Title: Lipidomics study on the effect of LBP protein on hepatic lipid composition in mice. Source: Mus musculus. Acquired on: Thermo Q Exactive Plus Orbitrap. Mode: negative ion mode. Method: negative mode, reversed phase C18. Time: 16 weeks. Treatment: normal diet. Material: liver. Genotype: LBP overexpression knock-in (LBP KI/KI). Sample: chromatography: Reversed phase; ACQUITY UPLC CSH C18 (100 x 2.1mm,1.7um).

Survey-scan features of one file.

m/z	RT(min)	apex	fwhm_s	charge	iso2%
927.5161	8.75	1.6e5	8	-	-
1056.5257	8.75	1.5e5	11	-	-
1032.5232	8.75	1.3e5	8	-	-
325.1998	8.75	1.2e5	21	-	-
724.4888	8.75	1.2e5	5	-	-
211.0957	8.75	8.8e4	21	-	-
1200.4478	8.75	6.5e4	10	-	-
1116.4868	8.77	2.1e5	11	-	-
390.9038	8.77	7.5e4	25	-	-
304.9118	8.79	1.3e5	12	-	-
1002.5089	8.79	1.3e5	12	1	-
219.1429	8.79	1.1e5	5	-	-
1074.5161	8.79	1.1e5	6	-	-
1142.5013	8.79	9.9e4	6	-	-
866.5422	8.81	2.8e5	6	-	-
1080.5316	8.81	2.5e5	6	1	-
788.5166	8.81	2.0e5	8	-	-
687.5392	8.81	1.8e5	6	1	-
239.9011	8.81	1.8e5	28	-	-
214.9958	8.81	1.6e5	61	-	-
367.9038	8.81	1.4e5	11	-	-
280.9362	8.81	1.3e5	11	-	-
320.8840	8.81	1.2e5	12	-	-
258.9139	8.81	1.2e5	12	-	-
1013.4927	8.81	1.1e5	6	-	-
226.9640	8.81	1.0e5	11	-	-
289.8834	8.81	6.9e4	31	-	-
1081.4801	8.81	6.1e4	6	-	-
1019.5077	8.84	2.2e5	7	1	-
877.5213	8.84	2.2e5	8	1	-
505.3478	8.84	2.2e5	6	-	-
805.5201	8.84	2.1e5	7	-	-
377.2701	8.84	2.0e5	11	-	-
326.9009	8.84	2.0e5	12	-	-
945.5065	8.84	1.9e5	7	1	-
829.4682	8.84	1.7e5	6	-	-
799.5225	8.84	1.7e5	6	-	-
294.9511	8.84	1.3e5	12	-	-
764.5507	8.84	1.3e5	8	-	-
873.5057	8.84	1.2e5	6	-	-
204.9548	8.84	1.2e5	12	-	-
961.4788	8.84	1.0e5	7	-	-
254.9149	8.84	1.0e5	8	-	-
362.9384	8.84	1.0e5	10	-	-
889.4906	8.84	8.2e4	6	-	-
886.5002	8.84	8.1e4	6	-	-
248.8980	8.84	7.8e4	10	-	-
236.1034	8.84	7.8e4	12	-	-
1087.4966	8.84	7.8e4	8	-	-
215.0637	8.84	6.4e4	10	-	-
225.9581	8.84	6.3e4	8	-	-
435.8909	8.84	5.6e4	8	-	-
221.1527	8.84	5.3e4	11	-	-
203.0906	8.84	4.9e4	8	-	-
699.4739	8.86	2.4e5	29	-	-
745.4790	8.86	2.3e5	15	1	-
479.3481	8.86	2.1e5	6	-	-
299.9169	8.86	1.2e5	12	-	-
203.0583	8.86	1.1e5	10	-	-
333.1330	8.86	1.0e5	11	-	-
335.8885	8.86	9.5e4	8	-	-
243.1217	8.86	7.6e4	11	-	-
288.9343	8.86	6.8e4	10	-	-
230.0472	8.86	6.7e4	7	-	-
759.5134	8.86	5.8e4	7	-	-
378.9157	8.88	3.0e5	11	-	-
1060.4674	8.88	2.7e5	7	1	-
893.4887	8.88	2.7e5	10	1	29
934.4491	8.88	2.6e5	7	1	32
208.6310	8.88	2.2e5	8	2	-
741.5110	8.88	2.1e5	6	-	-
446.9028	8.88	2.0e5	11	-	-
914.4642	8.88	1.9e5	7	1	45
954.4752	8.88	1.9e5	7	1	-
872.4812	8.88	1.5e5	5	-	-
1070.4251	8.88	1.3e5	6	-	-
979.4473	8.88	1.1e5	5	-	-
211.8808	8.88	1.1e5	7	-	-
462.8756	8.88	1.1e5	11	-	-
341.1064	8.88	1.1e5	11	-	-
940.4660	8.88	1.0e5	7	-	-
208.6371	8.88	1.0e5	8	-	-
240.8689	8.88	9.2e4	7	-	-
1129.4559	8.88	8.0e4	5	-	-
455.0991	8.88	7.8e4	8	-	-
388.8714	8.88	7.4e4	10	-	-
208.8879	8.88	6.4e4	7	-	-
289.1272	8.88	6.1e4	10	-	-
524.8455	8.88	6.0e4	8	-	-
329.2312	8.88	5.8e4	10	-	-
582.8765	8.88	5.6e4	8	-	-
297.2050	8.88	4.4e4	8	-	-
892.4836	8.91	2.8e5	7	-	-
384.9327	8.91	2.3e5	11	-	-
310.9287	8.91	2.2e5	12	-	-
1002.4345	8.91	2.1e5	7	1	-
491.3561	8.91	2.0e5	74	-	-
1054.4523	8.91	1.9e5	8	1	-
976.4552	8.91	1.7e5	5	-	-
452.9196	8.91	1.7e5	10	-	-
780.4742	8.91	1.6e5	5	-	-
208.8820	8.91	1.6e5	8	-	-
377.0831	8.91	1.5e5	7	-	-
1039.4897	8.91	1.5e5	10	-	-
932.4921	8.91	1.4e5	5	-	-
1122.4377	8.91	1.2e5	7	-	-
685.4770	8.91	1.2e5	5	-	-
514.8898	8.91	1.1e5	11	-	-
982.4532	8.91	1.1e5	5	-	-
257.1374	8.91	9.8e4	22	-	-
941.4821	8.91	9.1e4	8	-	-
1047.4351	8.91	8.5e4	7	-	-
1671.0549	8.91	8.1e4	5	-	-
254.9373	8.91	7.7e4	8	-	-
440.8856	8.91	7.1e4	10	-	-
530.8620	8.91	6.9e4	8	-	-
1694.0441	8.91	5.6e4	5	-	-
228.7966	8.91	5.4e4	8	-	-
508.8724	8.91	5.4e4	8	-	-
207.9741	8.91	4.3e4	10	-	-
971.5021	8.93	3.0e5	5	-	-
791.5354	8.93	2.3e5	5	-	-
700.4792	8.93	1.2e5	40	-	-
201.0749	8.93	1.0e5	61	-	-
247.8079	8.93	9.2e4	8	-	-
460.3273	8.93	6.2e4	10	-	-
439.8860	8.93	5.9e4	10	-	-
215.1634	8.93	4.7e4	11	-	-
980.5040	8.95	3.1e5	4	-	-
892.4605	9.00	3.1e5	11	-	-
309.2047	9.00	1.9e5	12	-	-
818.5274	9.00	1.7e5	11	-	-
216.0050	9.02	2.6e5	37	-	-
299.2569	9.02	2.0e5	158	-	-
1672.0395	9.02	1.8e5	7	-	-
956.5132	9.02	1.5e5	8	-	-
206.6448	9.04	3.5e5	5	-	-
206.8953	9.04	2.5e5	5	-	-
985.4662	9.04	2.1e5	10	-	-
390.8675	9.04	2.0e5	15	-	-
972.4875	9.04	1.7e5	11	-	-
233.1011	9.04	1.7e5	62	-	-
227.1268	9.04	1.6e5	25	-	-
214.9506	9.04	1.4e5	19	-	-
1015.5016	9.07	2.6e5	12	-	-
485.3451	9.07	2.3e5	19	-	-
229.1425	9.07	1.9e5	22	-	-
204.0284	9.07	1.8e5	29	-	-
232.9297	9.07	1.7e5	12	-	-
248.9585	9.11	1.0e5	5	-	-
257.1738	9.14	1.1e5	5	-	-
207.0644	9.14	7.6e4	5	-	-
876.5718	9.18	2.2e5	8	-	-
1620.1002	9.20	2.9e5	7	-	-
916.5345	9.20	2.4e5	8	1	-
202.6313	9.20	1.5e5	8	-	-
241.1426	9.20	1.0e5	25	-	-
211.1320	9.20	9.6e4	7	-	-
307.0340	9.23	1.2e5	11	-	-
242.1741	9.23	1.2e5	11	-	-
837.5400	9.25	3.4e5	11	1	-
1697.0863	9.25	1.4e5	7	-	-
297.1689	9.25	8.2e4	15	-	-
819.5445	9.27	3.2e5	11	1	-
854.5181	9.27	2.9e5	14	1	-
1000.4996	9.27	2.8e5	10	1	-
884.4607	9.27	2.4e5	7	-	-
814.5342	9.27	2.1e5	7	-	-
880.5926	9.27	1.3e5	11	-	-
339.2518	9.27	7.0e4	13	-	-
860.5138	9.30	3.5e5	7	-	-
1586.1243	9.30	2.7e5	10	1	-
797.5293	9.30	2.2e5	6	-	-
953.5328	9.30	1.3e5	18	-	-
1496.0581	9.32	2.9e5	5	1	-
818.5411	9.32	2.8e5	4	-	-
207.1428	9.32	2.0e5	7	-	-
958.5295	9.32	2.0e5	5	-	-
214.1431	9.32	5.1e4	11	-	-
852.4830	9.34	1.9e5	5	-	-
1590.0604	9.34	1.7e5	7	1	-
298.2448	9.34	1.0e5	32	-	-
239.0905	9.34	9.0e4	47	-	-
936.4489	9.37	3.2e5	8	1	-
226.7992	9.37	2.4e5	26	-	-
836.4702	9.37	2.2e5	7	1	-
247.1167	9.37	2.2e5	106	-	-
952.4213	9.37	1.9e5	7	1	-
864.4488	9.37	1.3e5	7	-	-
247.8079	9.37	1.2e5	8	-	-
888.3955	9.37	1.0e5	5	-	-
344.1329	9.37	9.4e4	26	-	-
215.0650	9.37	8.8e4	32	-	-
213.0750	9.37	8.0e4	50	-	-
243.0855	9.37	7.5e4	12	-	-
217.1061	9.37	7.3e4	33	-	-
228.1586	9.37	7.1e4	10	-	-
309.1688	9.37	6.8e4	19	-	-
823.4804	9.39	3.1e5	10	1	-
1175.7690	9.39	2.6e5	7	1	-
858.4524	9.39	2.1e5	7	-	-
1010.4516	9.39	2.0e5	5	1	-
1004.4361	9.39	1.9e5	5	-	-
836.5768	9.39	1.8e5	6	-	-
272.2293	9.39	8.0e4	7	-	-
443.2980	9.39	6.8e4	8	-	-
243.1946	9.39	6.8e4	36	-	-
376.8887	9.39	5.2e4	14	-	-
900.5635	9.41	2.8e5	7	-	-
890.4587	9.41	1.6e5	11	1	-
314.2396	9.41	8.6e4	26	-	-
958.4497	9.41	8.2e4	5	-	-
822.4714	9.43	3.2e5	11	-	-
962.4644	9.43	2.6e5	11	1	-
879.5897	9.43	2.3e5	7	-	-
858.5196	9.43	1.3e5	12	-	-
266.1494	9.43	1.2e5	36	-	-
390.8679	9.43	1.1e5	19	-	-
299.2207	9.43	6.3e4	8	-	-
848.5395	9.46	2.8e5	11	-	-
978.4362	9.46	2.0e5	7	-	-
1036.4687	9.46	1.6e5	5	-	-
849.4925	9.46	1.6e5	8	-	-
848.4808	9.46	1.5e5	5	-	-
862.4857	9.46	1.4e5	7	-	-
1030.4515	9.46	1.1e5	5	-	-
211.8808	9.46	8.7e4	10	-	-
390.9039	9.46	6.7e4	33	-	-
988.5451	9.48	2.9e5	10	1	-
1091.5203	9.48	2.6e5	5	1	-
1017.5174	9.48	2.3e5	7	-	-
222.1410	9.48	2.0e5	5	-	-
221.8968	9.48	1.7e5	5	-	-
761.5778	9.48	1.6e5	5	1	-
987.4848	9.48	1.5e5	5	-	-
527.3921	9.48	7.7e4	41	-	-
1056.5350	9.48	7.4e4	7	-	-
849.5441	9.50	2.9e5	10	-	-
880.5904	9.50	1.3e5	10	-	-
232.9298	9.50	1.0e5	23	-	-
241.1063	9.50	9.5e4	35	-	-
958.5267	9.53	3.5e5	5	1	-
207.1427	9.53	3.2e5	7	-	-
974.5017	9.53	2.1e5	7	-	-
1026.5158	9.53	2.0e5	5	-	-
880.5336	9.53	1.9e5	7	-	-
207.3937	9.53	1.6e5	7	-	-
1042.4888	9.53	1.4e5	5	-	-
207.1488	9.53	1.4e5	5	-	-
830.4882	9.53	1.0e5	11	-	-
1015.5026	9.53	1.0e5	7	-	-
214.9497	9.53	7.7e4	14	-	-
339.2517	9.53	6.3e4	34	-	-
225.1475	9.53	4.3e4	24	-	-
810.5619	9.55	2.6e5	7	1	-
768.5511	9.55	1.6e5	5	-	-
845.5608	9.55	1.6e5	8	1	-
1100.5198	9.55	1.2e5	10	-	-
202.0127	9.55	1.1e5	45	-	-
341.1066	9.55	1.1e5	45	-	-
231.0028	9.55	4.7e4	19	-	-
860.4337	9.57	3.3e5	6	1	-
912.4487	9.57	3.0e5	7	1	-
772.4610	9.57	2.9e5	7	1	34
812.4707	9.57	2.0e5	6	-	-
799.4804	9.57	1.8e5	11	-	-
882.4826	9.57	1.5e5	5	-	-
928.4210	9.57	1.5e5	7	-	-
798.4664	9.57	1.5e5	10	-	-
980.4361	9.57	1.2e5	7	-	-
834.4521	9.57	1.2e5	6	-	-
926.5288	9.57	1.1e5	5	-	-
257.1013	9.57	9.7e4	14	-	-
225.1112	9.57	8.3e4	34	-	-
241.0236	9.57	7.9e4	22	-	-
901.4353	9.57	7.6e4	6	-	-
228.1585	9.57	5.6e4	34	-	-
1048.4235	9.57	5.3e4	8	-	-
967.5490	9.59	2.8e5	8	1	-
986.4526	9.59	2.5e5	5	-	-
996.4087	9.59	1.1e5	5	-	-
229.1789	9.59	6.2e4	17	-	-
204.9386	9.59	5.9e4	37	-	-
281.1739	9.62	4.9e4	33	-	-
908.5587	9.64	3.1e5	7	1	-
844.5061	9.64	2.3e5	6	-	-
990.5620	9.64	2.0e5	8	1	-
301.5446	9.64	1.3e5	8	-	-
976.5467	9.64	1.1e5	6	-	-
1058.5493	9.64	1.0e5	4	-	-
377.0831	9.64	9.1e4	30	-	-
824.4782	9.64	6.7e4	16	-	-
894.5435	9.64	6.5e4	14	-	-
267.1417	9.64	4.8e4	27	-	-
870.4765	9.66	2.7e5	6	1	-
798.4782	9.66	2.6e5	4	-	-
886.4496	9.66	2.2e5	6	-	-
938.4638	9.66	2.0e5	8	-	-
866.4596	9.66	1.4e5	12	1	-
866.5875	9.66	1.3e5	7	-	-
1006.4510	9.66	1.1e5	7	-	-
954.4363	9.66	1.1e5	7	-	-
800.4792	9.66	1.1e5	11	-	-
1494.8209	9.66	1.1e5	6	-	-
838.4872	9.66	1.1e5	6	-	-
825.4952	9.66	1.0e5	7	-	-
280.9362	9.66	1.0e5	47	-	-
934.4463	9.66	7.6e4	10	-	-
908.5017	9.66	7.2e4	6	-	-
215.0306	9.66	4.9e4	12	-	-
203.0905	9.66	4.6e4	18	-	-
1012.4684	9.69	1.9e5	8	1	-
1074.4392	9.69	1.1e5	6	-	-
203.0584	9.69	9.7e4	35	-	-
204.9549	9.69	8.6e4	39	-	-
1080.4543	9.69	8.0e4	7	-	-
1022.4250	9.69	7.6e4	6	-	-
860.4699	9.69	7.5e4	6	-	-
892.4684	9.69	6.6e4	12	1	-
309.1690	9.69	6.5e4	50	-	-
262.8780	9.69	6.2e4	11	-	-
299.1843	9.69	5.2e4	40	-	-
666.8373	9.69	4.8e4	10	-	-
279.8548	9.69	4.7e4	10	-	-
243.0856	9.69	4.6e4	30	-	-
292.0425	9.69	4.5e4	16	-	-
924.4898	9.69	4.1e4	8	-	-
568.4914	9.71	1.5e5	7	-	-
650.3985	9.71	1.1e5	7	-	-
368.8870	9.71	8.7e4	10	-	-
508.8730	9.71	8.4e4	12	-	-
442.8914	9.71	6.8e4	10	-	-
455.0990	9.71	6.0e4	12	-	-
219.8435	9.71	5.3e4	11	-	-
390.8896	9.71	4.4e4	11	-	-
375.8754	9.71	4.2e4	10	-	-
310.9288	9.73	3.4e5	15	-	-
452.9198	9.73	3.0e5	11	-	-
446.9028	9.73	2.5e5	12	-	-
326.9011	9.73	2.3e5	30	-	-
1478.8639	9.73	2.3e5	6	1	-
902.5060	9.73	1.8e5	14	1	-
514.8898	9.73	1.7e5	12	-	-
304.9122	9.73	1.5e5	19	-	-
520.9066	9.73	1.5e5	14	-	-
333.1331	9.73	1.4e5	33	-	-
254.9150	9.73	1.3e5	14	-	-
211.8808	9.73	1.3e5	15	-	-
745.4798	9.73	1.2e5	17	1	-
320.8841	9.73	1.2e5	30	-	-
384.8590	9.73	9.7e4	10	-	-
435.8911	9.73	9.2e4	15	-	-
388.8715	9.73	8.8e4	37	-	-
402.8825	9.73	8.5e4	15	-	-
238.9299	9.73	8.5e4	12	-	-
761.5296	9.73	8.4e4	7	-	-
598.8505	9.73	8.0e4	10	-	-
436.8748	9.73	7.6e4	11	-	-
504.8621	9.73	7.2e4	6	-	-
374.9042	9.73	6.8e4	12	-	-
372.8989	9.73	6.7e4	25	-	-
468.8937	9.73	6.7e4	12	-	-
288.9344	9.73	6.6e4	30	-	-
371.8985	9.73	6.4e4	12	-	-
510.8780	9.73	6.1e4	10	-	-
926.5102	9.73	6.0e4	8	-	-
439.8855	9.73	5.7e4	26	-	-
650.8645	9.73	5.7e4	8	-	-
498.8460	9.73	5.6e4	8	-	-
430.9253	9.73	4.9e4	12	-	-
536.8807	9.73	4.0e4	8	-	-
308.9140	9.73	3.9e4	8	-	-
875.5618	9.76	2.0e5	7	1	-
367.9040	9.76	1.8e5	29	-	-
462.8754	9.76	1.5e5	12	-	-
226.9640	9.76	1.4e5	32	-	-
258.9139	9.76	1.2e5	29	-	-
456.8582	9.76	1.2e5	12	-	-
978.4361	9.76	1.2e5	6	-	-
530.8626	9.76	1.1e5	11	-	-
276.7972	9.76	1.1e5	12	-	-
962.4632	9.76	1.0e5	8	-	-
786.5603	9.76	9.7e4	7	-	-
910.4483	9.76	9.4e4	7	-	-
524.8455	9.76	7.1e4	22	-	-
1223.7553	9.76	6.9e4	6	-	-
400.9063	9.76	6.5e4	8	-	-
472.8308	9.76	6.3e4	18	-	-
895.4806	9.76	5.7e4	7	-	-
1046.4251	9.76	5.3e4	6	-	-
503.8780	9.76	4.2e4	8	-	-
752.5196	9.78	3.4e5	7	-	-
968.4810	9.78	2.8e5	8	1	-
824.5404	9.78	2.3e5	10	1	-
822.4779	9.78	1.3e5	10	1	-
1036.4691	9.78	1.2e5	7	1	-
582.8775	9.78	9.5e4	10	-	-
1030.4489	9.78	7.3e4	7	-	-
1104.4547	9.78	6.9e4	7	-	-
849.4930	9.78	5.7e4	6	-	-
